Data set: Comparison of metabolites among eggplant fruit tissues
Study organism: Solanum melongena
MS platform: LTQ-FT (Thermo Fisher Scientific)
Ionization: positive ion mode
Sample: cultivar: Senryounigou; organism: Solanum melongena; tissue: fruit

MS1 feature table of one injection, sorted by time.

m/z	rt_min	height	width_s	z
540.592	0.21	5.2e2	11	-
1119.696	0.25	2.3e3	79	-
1119.779	0.34	1.9e3	11	-
405.208	0.39	4.4e2	95	-
266.233	0.43	1.7e3	14	-
266.223	0.43	5.7e2	46	-
810.651	0.43	4.5e2	25	-
1133.714	0.43	4.3e2	17	-
266.235	0.48	9.4e2	17	-
198.185	0.48	7.1e2	68	-
1119.598	0.48	6.8e2	12	-
304.647	0.48	6.4e2	57	-
380.012	0.48	5.6e2	111	-
551.375	0.48	4.9e2	14	-
379.038	0.54	2.5e3	15	-
376.019	0.54	1.8e3	80	-
818.916	0.54	5.7e2	20	-
391.285	0.58	2.4e3	266	-
224.186	0.58	1.4e3	29	-
405.197	0.58	1.2e3	42	-
378.016	0.62	2.0e3	20	-
380.022	0.62	1.1e3	89	-
1124.710	0.62	8.0e2	23	1
224.186	0.67	8.9e2	68	-
379.030	0.67	5.2e2	72	-
376.059	0.67	3.8e2	15	-
267.236	0.72	7.5e2	25	-
1119.778	0.77	1.6e3	61	1
810.396	0.77	1.5e3	78	2
308.000	0.77	8.7e2	14	-
625.303	0.77	4.2e2	48	-
377.035	0.77	3.6e2	31	-
1139.559	0.81	5.7e2	29	-
378.060	0.81	3.8e2	20	-
266.233	0.86	1.7e3	73	-
1140.703	0.86	7.9e2	34	-
610.311	0.86	7.8e2	58	-
378.016	0.91	1.7e3	17	-
1102.537	0.91	7.5e2	150	-
378.007	0.91	3.5e2	34	-
812.422	0.96	1.0e3	37	-
377.043	0.96	1.0e3	26	-
811.877	0.96	4.6e2	114	-
266.227	1.00	6.5e2	42	-
391.272	1.00	4.6e2	34	-
236.184	1.06	1.6e3	40	-
1120.700	1.06	1.2e3	23	-
810.232	1.06	3.4e2	32	-
405.197	1.11	8.8e2	167	-
1146.808	1.11	6.4e2	26	-
810.483	1.11	6.2e2	63	-
1103.791	1.11	6.1e2	20	-
609.215	1.11	5.7e2	58	-
1101.894	1.11	4.5e2	12	-
1139.614	1.11	4.2e2	62	-
379.039	1.15	2.4e3	133	-
541.281	1.15	1.7e3	20	-
1120.822	1.15	5.9e2	61	-
379.048	1.15	4.4e2	34	-
540.593	1.15	4.0e2	20	-
236.179	1.15	3.2e2	29	-
608.274	1.20	1.0e3	55	2
267.236	1.20	7.5e2	20	-
818.414	1.20	7.3e2	26	-
612.208	1.20	6.2e2	38	-
551.329	1.20	5.2e2	11	-
249.202	1.20	5.2e2	14	-
1123.593	1.20	4.7e2	37	-
376.059	1.20	4.4e2	149	-
391.261	1.20	3.2e2	20	-
249.206	1.24	1.5e3	43	-
611.287	1.24	1.3e3	26	-
1119.599	1.24	5.5e2	73	-
1103.622	1.24	5.4e2	87	-
559.855	1.24	3.9e2	20	-
378.016	1.29	1.6e3	32	-
609.333	1.29	4.1e2	26	-
266.227	1.29	4.1e2	100	-
470.358	1.34	6.1e2	23	-
304.644	1.34	4.3e2	23	-
1148.763	1.39	1.0e3	75	-
198.185	1.39	8.9e2	62	-
188.017	1.39	6.8e2	78	-
294.264	1.43	6.6e2	111	-
810.290	1.43	5.1e2	27	-
811.328	1.43	5.0e2	61	-
405.212	1.43	3.8e2	54	-
1123.701	1.48	7.6e2	35	1
117.589	1.48	7.6e2	55	-
391.274	1.48	4.9e2	79	-
559.844	1.48	4.1e2	21	-
812.419	1.53	9.3e2	38	-
377.046	1.53	6.9e2	47	-
641.271	1.53	6.1e2	44	-
266.236	1.53	5.7e2	81	-
236.184	1.59	1.3e3	46	-
267.236	1.59	5.0e2	55	-
378.016	1.63	1.4e3	12	-
810.809	1.68	4.6e2	18	-
1103.788	1.68	3.8e2	24	-
236.179	1.68	3.6e2	35	-
266.230	1.68	3.5e2	35	-
610.221	1.73	4.0e2	18	-
1139.562	1.73	3.2e2	21	-
188.017	1.83	5.8e2	63	-
436.343	1.83	4.9e2	21	-
810.505	1.83	4.0e2	52	-
190.014	1.88	3.6e2	40	-
1102.579	1.93	6.2e2	168	-
1146.720	1.93	5.9e2	28	-
550.828	1.93	5.1e2	22	-
188.017	1.93	4.9e2	25	-
559.854	1.93	4.1e2	25	-
377.031	1.93	4.0e2	141	-
188.013	1.93	3.2e2	22	-
378.016	1.98	1.2e3	37	-
376.019	1.98	1.1e3	19	-
625.303	2.03	4.2e2	31	-
811.898	2.03	3.8e2	31	-
1146.660	2.03	3.6e2	62	-
391.264	2.03	3.5e2	34	-
541.281	2.10	7.8e2	53	-
1101.204	2.10	2.6e2	22	-
1120.825	2.15	3.7e2	56	-
1103.793	2.20	4.2e2	28	-
608.774	2.30	4.6e2	59	-
610.218	2.30	3.4e2	49	-
380.048	2.30	2.5e2	69	-
1361.262	2.35	6.5e2	22	-
625.221	2.35	3.2e2	28	-
378.009	2.35	2.5e2	38	-
1139.561	2.35	2.3e2	34	-
392.288	2.41	5.3e2	68	-
810.290	2.41	3.3e2	25	-
1121.751	2.46	5.1e2	46	-
1139.614	2.46	4.6e2	40	-
810.808	2.46	3.2e2	71	-
1139.744	2.46	3.1e2	38	-
235.168	2.46	2.1e2	22	-
188.017	2.51	5.4e2	74	-
188.018	2.51	4.7e2	22	-
1123.736	2.51	4.1e2	31	-
1147.850	2.51	3.2e2	40	-
405.457	2.51	2.5e2	31	-
810.899	2.56	1.2e3	22	-
304.641	2.61	7.5e2	78	-
391.276	2.61	4.0e2	15	-
377.048	2.66	3.0e2	25	-
551.374	2.72	4.2e2	53	-
379.049	2.72	3.9e2	75	-
376.019	2.77	1.3e3	28	1
235.177	2.77	1.2e3	99	-
405.454	2.77	5.7e2	65	-
198.186	2.77	5.2e2	77	-
551.832	2.82	4.7e2	143	-
811.487	2.82	3.3e2	43	-
1146.673	2.82	3.2e2	28	-
625.260	2.82	3.0e2	22	-
379.044	2.87	3.7e2	52	-
304.629	2.87	3.1e2	46	-
611.262	2.87	2.3e2	19	-
611.286	2.92	7.3e2	69	-
612.209	2.92	4.1e2	37	-
376.064	2.92	3.3e2	28	-
609.204	2.92	3.2e2	55	-
1103.631	2.92	3.0e2	25	-
391.265	2.92	2.8e2	37	-
811.391	2.97	4.7e2	40	-
570.325	3.02	5.5e2	65	-
189.015	3.02	4.3e2	34	-
392.287	3.02	4.1e2	65	-
236.179	3.02	2.7e2	118	-
812.420	3.07	8.6e2	40	-
541.281	3.07	6.1e2	31	-
378.005	3.07	2.7e2	28	-
811.875	3.07	2.4e2	25	-
540.947	3.13	1.4e3	50	-
1103.752	3.13	4.9e2	159	-
249.202	3.18	3.4e2	18	-
625.218	3.18	2.4e2	22	-
249.207	3.23	5.4e2	9	-
810.307	3.23	4.7e2	161	-
189.015	3.23	3.5e2	68	-
552.355	3.28	9.8e2	87	-
266.233	3.28	8.6e2	52	-
188.013	3.28	4.3e2	68	-
405.209	3.28	4.0e2	93	-
811.945	3.28	3.9e2	15	-
379.033	3.28	3.6e2	96	-
810.790	3.28	3.0e2	25	-
1120.823	3.33	4.2e2	34	-
391.276	3.33	3.8e2	31	-
811.013	3.33	3.3e2	25	-
249.206	3.38	9.8e2	37	-
236.184	3.38	9.0e2	37	-
1123.705	3.38	6.3e2	46	1
470.357	3.38	6.2e2	146	-
1146.663	3.38	4.1e2	99	-
559.352	3.38	4.0e2	81	2
1119.556	3.43	4.3e2	93	-
